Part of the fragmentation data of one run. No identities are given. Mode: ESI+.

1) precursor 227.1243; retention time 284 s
84.9593 ... 5
90.9760 ... 6
100.1114 ... 19
102.9697 ... 2
114.9560 ... 2
121.0637 ... 2
123.0794 ... 2
144.9911 ... 2
151.8437 ... 2
161.9685 ... 2
162.0069 ... 2
163.0020 ... 4
209.1635 ... 6
227.1241 ... 100

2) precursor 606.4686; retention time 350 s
124.0054 ... 3
196.8860 ... 1
334.2361 ... 10
348.2482 ... 21
352.2490 ... 5
443.0421 ... 1
606.4664 ... 100

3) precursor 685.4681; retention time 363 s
91.8650 ... 5
116.0078 ... 7
120.0025 ... 19
145.0608 ... 5
286.2112 ... 14
287.1937 ... 20
298.2100 ... 6
369.2496 ... 7
413.2363 ... 75
413.2885 ... 6
443.2531 ... 5
540.4351 ... 7
655.4592 ... 100
685.4700 ... 97

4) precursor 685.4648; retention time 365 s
91.8651 ... 7
109.1223 ... 5
120.0025 ... 12
219.2500 ... 5
236.1484 ... 6
286.2111 ... 8
287.1935 ... 11
347.8923 ... 5
347.9499 ... 6
381.2466 ... 8
413.2353 ... 59
511.7791 ... 5
655.4600 ... 79
685.4688 ... 100

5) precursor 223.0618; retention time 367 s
75.0184 ... 3
81.0693 ... 3
89.0592 ... 3
91.0570 ... 7
91.8673 ... 4
95.0601 ... 3
114.1005 ... 4
123.0796 ... 4
163.1101 ... 5
207.0310 ... 10
209.0097 ... 5
223.0622 ... 100

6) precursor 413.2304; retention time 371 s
78.9770 ... 6
83.0847 ... 9
90.0715 ... 5
91.8686 ... 10
155.1417 ... 8
185.1533 ... 8
186.1562 ... 7
188.9827 ... 12
191.9245 ... 6
242.0931 ... 27
301.1051 ... 44
345.2359 ... 7
372.1641 ... 20
413.2296 ... 100

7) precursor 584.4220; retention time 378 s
76.0389 ... 2
90.0544 ... 3
120.0026 ... 3
144.0024 ... 1
342.1994 ... 42
356.2152 ... 31
584.4224 ... 100

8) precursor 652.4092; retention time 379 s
342.1995 ... 27
356.2150 ... 23
584.4222 ... 100

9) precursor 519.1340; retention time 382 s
82.9823 ... 4
85.9435 ... 5
91.0568 ... 26
143.8532 ... 4
149.0441 ... 13
167.0543 ... 40
225.0423 ... 9
239.0936 ... 9
281.0496 ... 12
283.0289 ... 11
299.0599 ... 100
344.9752 ... 15
359.0245 ... 11

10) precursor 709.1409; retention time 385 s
102.0547 ... 5
147.0759 ... 12
248.3072 ... 5
345.0222 ... 7
349.0363 ... 5
355.4310 ... 5
355.7022 ... 5
573.2278 ... 44
659.3023 ... 6
709.1442 ... 100

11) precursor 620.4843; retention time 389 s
85.9179 ... 1
91.8639 ... 1
188.8327 ... 1
217.1221 ... 2
293.0734 ... 1
334.2395 ... 2
348.2489 ... 14
361.2535 ... 1
362.2644 ... 11
431.0992 ... 1
565.5020 ... 1
620.4882 ... 100

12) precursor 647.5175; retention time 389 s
91.8668 ... 4
286.6833 ... 2
305.2430 ... 3
365.2650 ... 21
404.3935 ... 2
405.2679 ... 3
587.4984 ... 13
606.4152 ... 5
614.5156 ... 2
647.5190 ... 100

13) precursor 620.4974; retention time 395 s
82.9805 ... 2
124.0059 ... 3
217.1218 ... 5
334.2387 ... 11
348.2499 ... 14
352.2495 ... 6
362.2658 ... 7
413.2496 ... 3
517.2689 ... 3
531.8632 ... 3
602.4797 ... 4
620.5005 ... 100

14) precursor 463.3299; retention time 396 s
90.9762 ... 36
158.9625 ... 19
226.9496 ... 6
239.0799 ... 20
251.0798 ... 98
252.0849 ... 5
313.1605 ... 6
350.1965 ... 32
351.2048 ... 51
363.2052 ... 16
364.2074 ... 39
403.1914 ... 8
419.0013 ... 5
463.3283 ... 100

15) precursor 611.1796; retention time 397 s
91.0568 ... 95
167.0544 ... 33
225.0416 ... 14
239.0935 ... 49
240.0944 ... 26
268.9764 ... 14
285.0078 ... 66
286.0080 ... 39
299.0598 ... 42
300.0604 ... 33
355.0675 ... 89
356.0683 ... 100
373.0778 ... 12
419.9937 ... 18

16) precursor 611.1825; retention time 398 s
91.0568 ... 78
167.0545 ... 27
239.0935 ... 40
240.0941 ... 27
285.0078 ... 53
286.0083 ... 35
299.0597 ... 35
300.0603 ... 31
355.0677 ... 69
356.0683 ... 100
373.0794 ... 10
374.0789 ... 12
418.9918 ... 11
419.9927 ... 15

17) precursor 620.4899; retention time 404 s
91.8669 ... 4
154.8138 ... 1
217.1207 ... 2
334.2391 ... 4
348.2489 ... 22
352.2495 ... 2
362.2663 ... 2
478.7590 ... 2
620.4956 ... 100

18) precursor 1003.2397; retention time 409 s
91.0569 ... 21
167.0545 ... 5
285.0084 ... 6
287.0046 ... 8
299.0613 ... 8
300.0595 ... 6
301.0579 ... 9
355.0678 ... 7
356.0692 ... 5
357.0667 ... 10
358.0666 ... 6
359.0276 ... 5
361.0250 ... 5
1003.2369 ... 100

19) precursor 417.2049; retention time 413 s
83.0851 ... 3
91.8659 ... 3
144.9279 ... 1
155.1419 ... 2
185.0410 ... 2
185.1530 ... 7
213.0103 ... 2
215.0511 ... 3
245.0618 ... 3
297.1660 ... 2
327.1756 ... 43
357.1861 ... 13
387.1965 ... 28
417.2073 ... 100

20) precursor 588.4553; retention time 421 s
91.8647 ... 1
334.2356 ... 1
348.2486 ... 11
588.4581 ... 100

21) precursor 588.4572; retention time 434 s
94.0056 ... 1
113.8439 ... 1
284.3226 ... 1
348.2487 ... 11
384.1873 ... 1
451.0936 ... 1
557.5038 ... 1
588.4579 ... 100

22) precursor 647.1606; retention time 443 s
91.8670 ... 11
537.8381 ... 6
606.4094 ... 20
647.1615 ... 100

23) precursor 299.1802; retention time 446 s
162.9964 ... 3
171.8809 ... 2
253.1759 ... 14
299.1807 ... 100

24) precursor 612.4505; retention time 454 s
91.8669 ... 2
120.0023 ... 3
223.0628 ... 2
225.0415 ... 2
299.0597 ... 5
356.2139 ... 8
370.1833 ... 3
370.2306 ... 58
612.4521 ... 100

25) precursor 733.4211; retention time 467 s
225.0907 ... 4
227.1063 ... 7
317.0835 ... 23
429.1485 ... 3
429.2078 ... 100
429.2681 ... 3
509.1732 ... 10
621.2991 ... 13
665.4473 ... 5
733.4237 ... 23

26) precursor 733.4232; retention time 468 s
204.9586 ... 3
225.0920 ... 3
227.1061 ... 8
317.0832 ... 24
429.2077 ... 100
509.1726 ... 7
621.2973 ... 16
665.4562 ... 5
733.4241 ... 26

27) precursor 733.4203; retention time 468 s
120.9651 ... 4
227.1058 ... 9
239.1058 ... 3
317.0829 ... 22
429.1477 ... 3
429.2076 ... 100
509.1734 ... 8
621.2958 ... 16
665.4501 ... 6
733.4255 ... 24

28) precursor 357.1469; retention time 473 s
75.8838 ... 5
94.0261 ... 7
137.0571 ... 9
150.9285 ... 7
159.0644 ... 12
209.0774 ... 8
295.3098 ... 8
297.0930 ... 29
327.1764 ... 23
357.1456 ... 100

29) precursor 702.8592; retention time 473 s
90.9761 ... 46
158.9632 ... 52
226.9502 ... 100
294.9379 ... 6
362.9244 ... 20
430.9083 ... 5

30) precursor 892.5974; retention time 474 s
260.7741 ... 3
430.3610 ... 5
492.2915 ... 7
620.4310 ... 16
630.3272 ... 3
716.9210 ... 4
772.6724 ... 5
856.6206 ... 94
892.5964 ... 100

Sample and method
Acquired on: Q Exactive
Run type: blank
Data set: Non-targted MS/MS of Seaspray Aerosols amd DOM from BEAST 2018 experiment
Tags: DOM, Seaspray, Aerosol
